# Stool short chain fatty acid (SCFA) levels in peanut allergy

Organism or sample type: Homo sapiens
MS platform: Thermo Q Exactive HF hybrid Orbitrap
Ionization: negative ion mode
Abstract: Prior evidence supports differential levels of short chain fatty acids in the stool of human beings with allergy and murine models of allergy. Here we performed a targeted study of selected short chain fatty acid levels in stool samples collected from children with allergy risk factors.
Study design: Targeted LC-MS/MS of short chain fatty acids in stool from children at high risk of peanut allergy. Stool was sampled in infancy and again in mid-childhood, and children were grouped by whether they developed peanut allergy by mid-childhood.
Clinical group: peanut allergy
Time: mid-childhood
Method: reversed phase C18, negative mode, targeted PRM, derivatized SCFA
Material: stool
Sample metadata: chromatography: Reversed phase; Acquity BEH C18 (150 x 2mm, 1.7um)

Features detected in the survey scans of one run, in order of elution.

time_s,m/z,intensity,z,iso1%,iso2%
349,429.860,7.3e3,-,-,-
349,175.968,7.0e3,-,-,-
349,273.923,6.6e3,-,-,-
349,213.873,1.9e4,-,-,-
349,174.828,8.4e3,-,-,-
349,173.996,6.5e3,-,-,-
350,197.027,1.4e4,-,-,-
350,191.018,8.2e3,-,-,-
350,161.902,6.7e3,-,-,-
350,200.919,6.0e3,-,-,-
350,180.812,6.2e3,-,-,-
350,214.048,5.9e3,-,-,-
350,250.047,1.3e4,-,-,-
350,259.856,1.1e4,-,-,-
350,211.918,8.5e3,-,-,-
350,177.040,7.7e3,-,-,-
351,182.896,6.3e3,-,-,-
351,215.886,1.6e4,-,-,-
351,208.837,1.2e4,-,-,-
351,157.050,8.8e3,-,-,-
351,263.855,8.2e3,-,-,-
351,171.946,7.3e3,-,-,-
351,378.779,6.6e3,-,-,-
351,332.932,6.2e3,-,-,-
351,209.921,1.6e4,-,-,-
351,218.853,8.6e3,-,-,-
351,289.937,7.0e3,-,-,-
351,150.933,6.5e3,-,-,-
351,355.862,9.5e3,-,-,-
352,259.036,2.7e4,-,-,-
352,315.074,2.3e4,-,-,-
352,153.868,2.2e4,-,-,-
352,222.052,1.0e4,-,-,-
352,191.019,8.9e3,-,-,-
352,353.857,6.7e3,-,-,-
352,283.929,6.3e3,-,-,-
352,235.861,2.8e4,-,-,-
352,207.877,9.9e3,-,-,-
352,174.914,9.2e3,-,-,-
352,269.926,8.4e3,-,-,-
352,420.860,7.1e3,-,-,-
352,372.903,6.6e3,-,-,-
352,286.996,5.9e3,-,-,-
352,336.120,7.9e3,-,-,-
352,168.991,6.4e3,-,-,-
352,292.909,6.0e3,-,-,-
352,317.830,6.0e3,-,-,-
353,255.858,1.3e4,-,-,-
353,272.921,7.6e3,-,-,-
353,272.980,6.8e3,-,-,-
353,195.906,6.3e3,-,-,-
353,231.871,6.2e3,-,-,-
353,177.865,8.0e3,-,-,-
353,345.864,7.9e3,-,-,-
353,392.846,6.3e3,-,-,-
353,267.887,7.5e3,-,-,-
353,166.942,6.2e3,-,-,-
353,442.894,7.4e3,-,-,-
353,449.168,6.0e3,-,-,-
354,311.852,9.7e3,-,-,-
354,272.925,6.1e3,-,-,-
354,235.861,2.8e4,-,-,-
354,207.877,1.1e4,-,-,-
354,174.914,9.3e3,-,-,-
354,319.810,6.1e3,-,-,-
355,174.828,8.0e3,-,-,-
355,327.859,6.8e3,-,-,-
355,195.924,6.0e3,-,-,-
355,174.998,8.4e3,-,-,-
355,168.835,2.0e4,-,-,-
355,172.829,1.6e4,-,-,-
355,159.938,9.4e3,-,-,-
355,253.827,8.2e3,-,-,-
356,189.870,1.9e4,-,-,-
356,236.104,1.0e4,-,-,-
356,192.890,9.8e3,-,-,-
356,314.874,9.8e3,-,-,-
356,214.048,7.1e3,-,-,-
356,318.875,6.5e3,-,-,-
356,163.039,6.4e3,-,-,-
356,211.830,1.6e4,-,-,-
356,222.088,9.5e3,-,-,-
356,191.931,6.7e3,-,-,-
356,184.895,9.1e3,-,-,-
357,291.074,1.8e4,-,-,-
357,250.047,1.4e4,-,-,-
357,237.897,6.1e3,-,-,-
357,150.998,5.9e3,-,-,-
357,200.997,2.3e4,-,-,-
357,217.883,1.1e4,-,-,-
357,242.874,7.4e3,-,-,-
357,173.944,7.2e3,-,-,-
357,216.871,6.9e3,-,-,-
357,189.132,2.3e4,-,-,-
357,337.079,1.5e4,-,-,-
357,174.828,8.7e3,-,-,-
357,321.912,7.4e3,-,-,-
357,209.921,1.8e4,-,-,-
357,269.845,9.5e3,-,-,-
357,196.069,6.3e3,-,-,-
358,235.990,2.8e4,-,-,-
358,274.996,6.6e3,-,-,-
358,186.914,6.2e3,-,-,-
358,378.779,6.2e3,-,-,-
358,362.941,6.0e3,-,-,-
358,209.066,5.9e3,-,-,-
358,221.104,8.5e3,-,-,-
358,227.912,7.7e3,-,-,-
358,174.828,6.9e3,-,-,-
359,293.126,9.5e3,-,-,-
359,202.928,6.5e3,-,-,-
359,226.900,1.1e4,-,-,-
359,207.877,9.6e3,-,-,-
359,240.903,6.7e3,-,-,-
359,242.080,6.2e3,-,-,-
359,235.861,2.7e4,-,-,-
359,315.833,9.8e3,-,-,-
359,353.857,6.4e3,-,-,-
359,357.121,2.2e4,-,-,-
359,259.036,2.1e4,-,-,-
359,237.907,7.4e3,-,-,-
360,265.886,1.4e4,-,-,-
360,302.617,1.1e4,-,-,-
360,332.932,6.2e3,-,-,-
360,196.940,7.4e3,-,-,-
360,317.945,1.2e4,-,-,-
360,174.828,6.2e3,-,-,-
361,254.892,7.0e3,-,-,-
361,290.991,6.0e3,-,-,-
361,304.917,1.4e4,-,-,-
361,307.856,1.0e4,-,-,-
361,265.131,1.4e4,-,-,-
361,184.897,6.8e3,-,-,-
361,320.066,1.5e4,-,-,-
361,330.094,1.1e4,-,-,-
361,336.168,7.6e3,-,-,-
361,322.063,6.4e3,-,-,-
362,235.861,2.7e4,-,-,-
362,321.101,1.7e4,-,-,-
362,207.877,1.0e4,-,-,-
362,208.840,6.3e3,-,-,-
362,308.052,9.2e3,-,-,-
362,225.107,7.8e3,-,-,-
363,189.132,9.5e3,-,-,-
363,209.921,1.4e4,-,-,-
363,235.990,2.8e4,-,-,-
363,322.152,2.0e4,-,-,-
364,307.105,2.2e4,-,-,-
364,170.985,8.7e3,-,-,-
364,183.007,6.1e3,-,-,-
364,319.002,6.0e3,-,-,-
364,174.997,9.5e3,-,-,-
364,191.019,8.6e3,-,-,-
364,323.161,7.0e3,-,-,-
364,314.082,6.2e3,-,-,-
364,301.012,6.0e3,-,-,-
365,362.184,1.7e4,-,-,-
365,174.914,9.4e3,-,-,-
365,185.006,8.0e3,-,-,-
365,235.861,2.7e4,-,-,-
365,207.877,9.9e3,-,-,-
365,277.094,9.3e3,-,-,-
365,420.860,7.8e3,-,-,-
365,174.828,7.6e3,-,-,-
365,227.998,6.7e3,-,-,-
365,171.946,5.9e3,-,-,-
365,357.121,1.3e4,-,-,-
365,343.105,1.2e4,-,-,-
365,311.169,7.7e3,-,-,-
365,199.002,6.0e3,-,-,-
366,235.990,2.7e4,-,-,-
366,326.099,8.4e3,-,-,-
366,442.894,6.6e3,-,-,-
366,289.937,6.5e3,-,-,-
366,419.158,9.1e3,-,-,-
366,235.020,6.9e3,-,-,-
366,370.886,6.5e3,-,-,-
366,153.996,1.1e4,-,-,-
366,389.124,7.2e3,-,-,-
367,221.842,1.2e4,-,-,-
367,231.028,6.0e3,-,-,-
367,209.921,1.6e4,-,-,-
367,288.937,7.2e3,-,-,-
368,261.134,1.1e4,-,-,-
368,184.897,7.1e3,-,-,-
368,194.855,8.6e3,-,-,-
368,168.991,6.9e3,-,-,-
368,253.030,6.1e3,-,-,-
368,235.861,2.8e4,-,-,-
368,207.877,9.5e3,-,-,-
368,174.914,8.9e3,-,-,-
368,429.860,7.2e3,-,-,-
368,252.994,6.9e3,-,-,-
369,256.822,8.6e3,-,-,-
369,191.144,6.6e3,-,-,-
369,321.114,2.3e4,-,-,-
370,200.919,8.6e3,-,-,-
370,166.926,6.4e3,-,-,-
370,344.110,2.3e4,-,-,-
370,263.150,1.3e4,-,-,-
370,419.013,9.7e3,-,-,-
370,236.067,9.3e3,-,-,-
370,243.926,6.7e3,-,-,-
370,283.954,6.6e3,-,-,-
370,220.988,6.3e3,-,-,-
370,236.104,5.9e3,-,-,-
370,219.845,1.8e4,-,-,-
370,307.916,1.0e4,-,-,-
370,241.102,8.7e3,-,-,-
370,421.010,6.9e3,-,-,-
371,229.937,8.3e3,-,-,-
371,206.057,7.0e3,-,-,-
371,353.959,2.5e4,-,-,-
371,355.956,1.5e4,-,-,-
371,174.997,1.2e4,-,-,-
371,325.056,7.6e3,-,-,-
371,179.034,6.2e3,-,-,-
371,238.083,2.2e4,-,-,-
371,174.914,9.2e3,-,-,-
371,207.877,9.0e3,-,-,-
371,283.929,7.1e3,-,-,-
371,381.933,6.3e3,-,-,-
371,235.861,2.6e4,-,-,-
371,320.064,1.1e4,-,-,-
371,174.828,7.1e3,-,-,-
371,223.848,6.1e3,-,-,-
372,242.874,5.9e3,-,-,-
372,218.853,7.0e3,-,-,-
372,209.921,1.4e4,-,-,-
372,171.019,6.1e3,-,-,-
372,279.073,1.2e4,-,-,-
372,264.889,6.4e3,-,-,-
372,231.871,6.4e3,-,-,-
372,175.825,6.1e3,-,-,-
373,235.990,2.6e4,-,-,-
373,258.819,7.9e3,-,-,-
373,292.909,6.1e3,-,-,-
374,324.084,1.0e4,-,-,-
374,359.871,5.9e3,-,-,-
374,154.898,6.2e3,-,-,-
374,235.861,2.6e4,-,-,-
374,207.877,9.8e3,-,-,-
374,410.813,6.4e3,-,-,-
375,209.921,1.4e4,-,-,-
375,309.913,8.3e3,-,-,-
375,191.931,6.1e3,-,-,-
375,291.110,1.4e4,-,-,-
375,309.084,7.4e3,-,-,-
375,399.010,6.7e3,-,-,-
376,336.168,1.1e4,-,-,-
376,235.990,2.6e4,-,-,-
376,174.828,7.3e3,-,-,-
376,322.152,2.0e4,-,-,-
376,262.892,9.3e3,-,-,-
376,169.050,6.2e3,-,-,-
376,237.907,6.1e3,-,-,-
377,294.129,1.9e4,-,-,-
377,231.028,6.5e3,-,-,-
377,171.065,1.5e4,-,-,-
377,302.078,7.1e3,-,-,-
377,219.045,6.8e3,-,-,-
377,182.977,6.2e3,-,-,-
377,235.992,2.0e4,-,-,-
377,174.996,1.0e4,-,-,-
377,248.900,6.2e3,-,-,-
378,320.118,8.0e3,-,-,-
378,236.104,7.3e3,-,-,-
378,298.104,7.2e3,-,-,-
378,206.057,7.1e3,-,-,-
378,344.110,2.6e4,-,-,-
378,235.861,2.6e4,-,-,-
378,174.914,9.8e3,-,-,-
378,347.137,8.5e3,-,-,-
378,323.100,6.9e3,-,-,-
378,374.147,6.1e3,-,-,-
378,311.875,9.0e3,-,-,-
378,287.079,8.3e3,-,-,-
378,334.081,6.5e3,-,-,-
379,166.926,7.3e3,-,-,-
379,294.986,7.2e3,-,-,-
379,362.184,2.3e4,-,-,-
379,254.892,7.6e3,-,-,-
379,174.828,6.9e3,-,-,-
379,235.990,2.6e4,-,-,-
379,201.906,1.1e4,-,-,-
379,312.909,6.4e3,-,-,-
380,279.110,1.4e4,-,-,-
380,250.047,1.4e4,-,-,-
380,295.882,7.1e3,-,-,-
380,159.102,6.6e3,-,-,-
380,154.990,5.9e3,-,-,-
381,184.897,6.6e3,-,-,-
381,235.861,2.6e4,-,-,-
381,207.877,9.5e3,-,-,-
381,259.897,8.9e3,-,-,-
381,191.019,1.0e4,-,-,-
381,174.914,9.5e3,-,-,-
381,198.885,6.8e3,-,-,-
381,166.942,6.6e3,-,-,-
381,181.011,6.1e3,-,-,-
381,186.914,6.3e3,-,-,-
381,225.107,5.9e3,-,-,-
382,209.921,1.7e4,-,-,-
382,210.983,6.2e3,-,-,-
382,235.990,2.6e4,-,-,-
382,330.899,1.1e4,-,-,-
382,216.870,6.3e3,-,-,-
383,174.828,6.5e3,-,-,-
383,231.871,6.3e3,-,-,-
383,191.931,6.0e3,-,-,-
383,388.100,8.9e3,-,-,-
383,235.861,2.5e4,-,-,-
383,227.912,6.9e3,-,-,-
384,174.914,9.3e3,-,-,-
384,207.877,9.2e3,-,-,-
384,242.874,6.9e3,-,-,-
384,212.997,5.9e3,-,-,-
385,433.871,1.0e4,-,-,-
385,191.144,9.1e3,-,-,-
385,254.892,6.4e3,-,-,-
385,236.878,5.9e3,-,-,-
386,217.013,7.9e3,-,-,-
386,353.856,6.3e3,-,-,-
386,174.998,1.2e4,-,-,-
386,191.019,8.4e3,-,-,-
386,152.996,6.4e3,-,-,-
386,290.991,6.1e3,-,-,-
386,235.861,2.5e4,-,-,-
386,207.877,9.5e3,-,-,-
386,174.914,9.0e3,-,-,-
386,196.940,6.7e3,-,-,-
386,161.902,6.3e3,-,-,-
387,292.909,6.5e3,-,-,-
387,321.943,6.3e3,-,-,-
387,179.034,7.3e3,-,-,-
387,325.115,1.6e4,-,-,-
387,371.121,8.8e3,-,-,-
387,252.994,6.5e3,-,-,-
387,153.016,6.4e3,-,-,-
388,361.092,1.2e4,-,-,-
388,360.953,7.1e3,-,-,-
389,235.990,2.6e4,-,-,-
389,327.058,7.5e3,-,-,-
389,321.912,7.0e3,-,-,-
389,372.902,6.1e3,-,-,-
389,257.919,6.9e3,-,-,-
389,219.045,6.0e3,-,-,-
390,202.928,7.0e3,-,-,-
390,174.828,6.5e3,-,-,-
390,235.861,2.6e4,-,-,-
390,174.914,9.0e3,-,-,-
390,191.019,8.5e3,-,-,-
390,252.099,8.3e3,-,-,-
390,320.904,6.1e3,-,-,-
390,258.819,6.0e3,-,-,-
390,229.901,6.0e3,-,-,-
390,379.821,5.9e3,-,-,-
390,166.942,6.7e3,-,-,-
391,377.844,6.5e3,-,-,-
391,182.977,6.2e3,-,-,-
391,218.853,6.2e3,-,-,-
391,236.878,5.9e3,-,-,-
391,317.830,7.4e3,-,-,-
391,357.121,1.1e4,-,-,-
391,380.056,7.2e3,-,-,-
391,170.870,6.0e3,-,-,-
391,266.078,1.8e4,-,-,-
391,344.110,7.4e3,-,-,-
392,298.104,1.4e4,-,-,-
392,193.050,8.0e3,-,-,-
392,174.828,6.5e3,-,-,-
392,206.057,1.7e4,-,-,-
392,242.014,6.6e3,-,-,-
392,248.900,6.6e3,-,-,-
392,152.977,6.5e3,-,-,-
393,207.877,9.9e3,-,-,-
393,174.914,9.4e3,-,-,-
393,190.992,6.1e3,-,-,-
393,235.861,2.5e4,-,-,-
393,332.922,6.0e3,-,-,-
393,209.921,1.8e4,-,-,-
393,302.617,7.7e3,-,-,-
393,227.913,6.7e3,-,-,-
393,159.886,6.0e3,-,-,-
394,442.894,7.6e3,-,-,-
394,172.831,6.3e3,-,-,-
394,218.853,7.3e3,-,-,-
394,409.137,7.9e3,-,-,-
395,424.115,1.1e4,-,-,-
395,174.828,7.3e3,-,-,-
395,294.982,6.0e3,-,-,-
395,163.039,6.9e3,-,-,-
396,235.861,2.4e4,-,-,-
396,337.116,1.5e4,-,-,-
396,174.914,9.5e3,-,-,-
396,207.877,9.1e3,-,-,-
396,333.938,6.3e3,-,-,-
396,253.030,7.3e3,-,-,-
396,191.018,7.6e3,-,-,-
396,186.933,6.5e3,-,-,-
